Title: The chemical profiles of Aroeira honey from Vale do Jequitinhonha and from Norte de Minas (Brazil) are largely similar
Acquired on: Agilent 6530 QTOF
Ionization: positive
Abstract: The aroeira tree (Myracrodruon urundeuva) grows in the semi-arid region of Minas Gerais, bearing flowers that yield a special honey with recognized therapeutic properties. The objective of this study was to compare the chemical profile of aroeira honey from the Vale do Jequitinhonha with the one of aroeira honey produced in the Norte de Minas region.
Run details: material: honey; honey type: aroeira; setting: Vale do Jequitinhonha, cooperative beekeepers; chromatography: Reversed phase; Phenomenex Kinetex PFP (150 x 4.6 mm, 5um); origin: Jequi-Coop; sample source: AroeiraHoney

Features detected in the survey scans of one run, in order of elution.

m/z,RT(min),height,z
152.980,6.40,1.4e3,-
232.097,6.41,2.7e3,-
174.092,6.41,1.2e3,-
158.058,6.43,1.3e3,-
240.125,6.44,1.8e3,-
353.302,6.44,1.4e3,-
350.083,6.46,1.7e3,-
365.105,6.47,1.8e3,-
170.996,6.47,1.4e3,-
154.973,6.47,1.2e3,-
146.058,6.47,1.2e3,-
319.129,6.48,1.9e3,-
143.058,6.48,1.3e3,-
120.044,6.49,1.3e3,-
115.930,6.49,1.1e3,-
333.110,6.50,1.2e3,-
178.122,6.50,2.3e3,-
652.244,6.51,1.9e3,-
134.096,6.51,1.2e3,-
144.079,6.52,2.4e3,-
247.116,6.52,1.9e3,-
202.085,6.52,1.8e3,-
174.090,6.52,1.3e3,-
192.099,6.52,1.2e3,-
402.062,6.53,3.5e3,-
404.056,6.53,1.5e3,-
166.122,6.53,1.5e3,-
145.049,6.53,1.3e3,-
127.039,6.54,3.3e3,-
274.107,6.54,2.6e3,-
546.148,6.54,1.8e3,-
386.086,6.54,1.5e3,-
388.078,6.54,1.4e3,-
420.034,6.54,1.3e3,-
715.199,6.55,2.8e3,-
244.096,6.55,2.5e3,-
241.943,6.55,1.7e3,-
228.103,6.55,1.5e3,-
709.189,6.55,4.4e3,-
217.103,6.55,1.6e3,-
276.054,6.56,2.8e3,-
331.145,6.56,2.2e3,-
109.943,6.56,1.4e3,-
297.239,6.56,1.3e3,-
1042.323,6.56,1.2e3,1
162.131,6.56,1.1e3,-
162.090,6.57,4.6e3,-
731.169,6.57,2.5e3,1
412.091,6.57,2.4e3,1
716.201,6.57,1.3e3,-
236.091,6.57,1.3e3,-
120.907,6.57,1.1e3,-
353.124,6.57,1.1e3,-
260.080,6.57,1.1e3,-
280.117,6.58,3.1e3,-
268.117,6.58,2.0e3,-
464.062,6.58,2.0e3,-
710.194,6.58,1.8e3,1
279.159,6.58,1.5e3,-
222.112,6.58,1.4e3,-
262.108,6.58,1.2e3,-
293.167,6.58,1.2e3,-
112.039,6.58,1.2e3,-
694.221,6.59,3.7e3,1
418.034,6.59,2.8e3,-
298.128,6.59,2.5e3,-
700.234,6.59,2.3e3,-
143.058,6.59,2.1e3,-
677.239,6.59,2.0e3,1
150.091,6.59,1.8e3,-
167.033,6.59,1.7e3,-
250.106,6.59,1.7e3,-
1058.295,6.59,1.6e3,-
163.122,6.59,1.1e3,-
405.172,6.60,2.3e3,-
501.158,6.60,1.9e3,-
730.164,6.60,1.6e3,-
753.154,6.60,1.6e3,-
190.086,6.60,1.5e3,-
333.112,6.60,1.3e3,-
379.185,6.60,1.3e3,-
148.075,6.60,4.4e3,-
391.284,6.60,2.4e3,-
721.216,6.60,1.8e3,-
708.185,6.60,1.7e3,-
320.111,6.60,1.5e3,-
554.149,6.60,1.4e3,-
292.026,6.60,1.4e3,-
257.983,6.60,1.4e3,-
752.150,6.60,1.4e3,-
724.200,6.60,1.3e3,-
119.102,6.60,1.2e3,-
1064.310,6.60,1.1e3,-
106.068,6.61,4.5e3,-
353.133,6.61,3.5e3,1
539.160,6.61,2.2e3,-
529.150,6.61,2.0e3,-
1104.242,6.61,2.0e3,1
499.161,6.61,1.9e3,-
549.163,6.61,1.5e3,-
387.162,6.61,1.5e3,-
740.205,6.61,1.4e3,-
387.085,6.61,1.4e3,-
896.242,6.61,1.3e3,-
234.060,6.61,1.3e3,-
385.085,6.62,3.8e3,-
515.187,6.62,2.6e3,1
547.140,6.62,2.2e3,-
302.010,6.62,2.1e3,-
855.272,6.62,1.8e3,-
519.220,6.62,1.7e3,-
230.078,6.62,1.7e3,-
542.187,6.62,1.5e3,-
572.138,6.62,1.3e3,-
734.190,6.62,1.3e3,-
1102.257,6.62,1.1e3,1
332.110,6.63,4.9e3,-
701.213,6.63,4.0e3,1
188.068,6.63,3.4e3,-
518.213,6.63,3.1e3,-
723.192,6.63,2.5e3,-
553.146,6.63,2.5e3,-
117.058,6.63,2.4e3,-
528.143,6.63,2.3e3,-
104.090,6.63,2.2e3,-
250.039,6.63,2.0e3,-
569.117,6.63,2.0e3,-
381.050,6.63,1.8e3,-
550.160,6.63,1.6e3,-
556.170,6.63,1.4e3,-
750.162,6.63,1.3e3,-
544.110,6.63,1.3e3,-
204.102,6.63,1.2e3,-
578.152,6.63,1.2e3,-
540.200,6.63,1.1e3,-
255.982,6.64,3.3e3,1
382.058,6.64,3.1e3,-
391.095,6.64,2.5e3,-
101.038,6.64,1.9e3,-
679.232,6.64,1.9e3,-
407.066,6.64,1.6e3,-
373.106,6.64,1.5e3,-
355.124,6.64,1.2e3,-
397.111,6.64,1.1e3,-
421.059,6.64,1.1e3,-
264.054,6.65,2.5e3,-
546.140,6.65,1.7e3,-
339.105,6.66,4.8e3,1
314.100,6.66,1.3e3,-
299.115,6.66,2.3e3,-
454.169,6.66,1.1e3,-
202.095,6.67,3.0e3,-
256.097,6.67,1.1e3,-
365.105,6.68,1.6e3,-
405.167,6.68,1.3e3,-
145.048,6.68,1.3e3,-
320.122,6.69,5.1e3,-
244.096,6.69,1.7e3,-
392.096,6.69,1.1e3,-
359.121,6.70,1.1e3,-
112.040,6.71,1.1e3,-
121.029,6.71,3.2e3,-
474.183,6.71,1.5e3,-
373.103,6.71,1.1e3,-
393.297,6.72,2.0e3,-
315.158,6.72,1.3e3,-
107.069,6.73,1.9e3,-
302.143,6.74,4.7e3,-
220.117,6.74,4.5e3,-
170.998,6.74,1.1e3,-
184.096,6.75,1.9e3,-
297.239,6.75,1.6e3,-
162.129,6.75,1.1e3,-
254.139,6.76,1.3e3,-
349.177,6.77,2.0e3,-
127.074,6.77,1.1e3,-
228.109,6.77,1.1e3,-
446.202,6.79,4.6e3,1
283.123,6.79,3.7e3,-
425.178,6.79,1.8e3,-
353.302,6.79,1.3e3,-
140.958,6.79,1.1e3,-
141.957,6.80,1.5e3,-
409.159,6.83,1.5e3,-
258.124,6.83,1.4e3,-
225.109,6.83,1.1e3,-
274.118,6.84,2.5e3,-
342.104,6.84,2.0e3,-
395.182,6.84,1.2e3,-
379.095,6.84,1.2e3,-
230.128,6.85,2.6e3,-
156.075,6.85,1.8e3,-
256.109,6.85,1.6e3,-
118.918,6.86,3.5e3,-
156.077,6.86,2.0e3,-
125.022,6.86,1.8e3,-
176.071,6.86,1.6e3,-
152.902,6.86,1.4e3,-
227.125,6.86,1.2e3,-
231.083,6.86,1.1e3,-
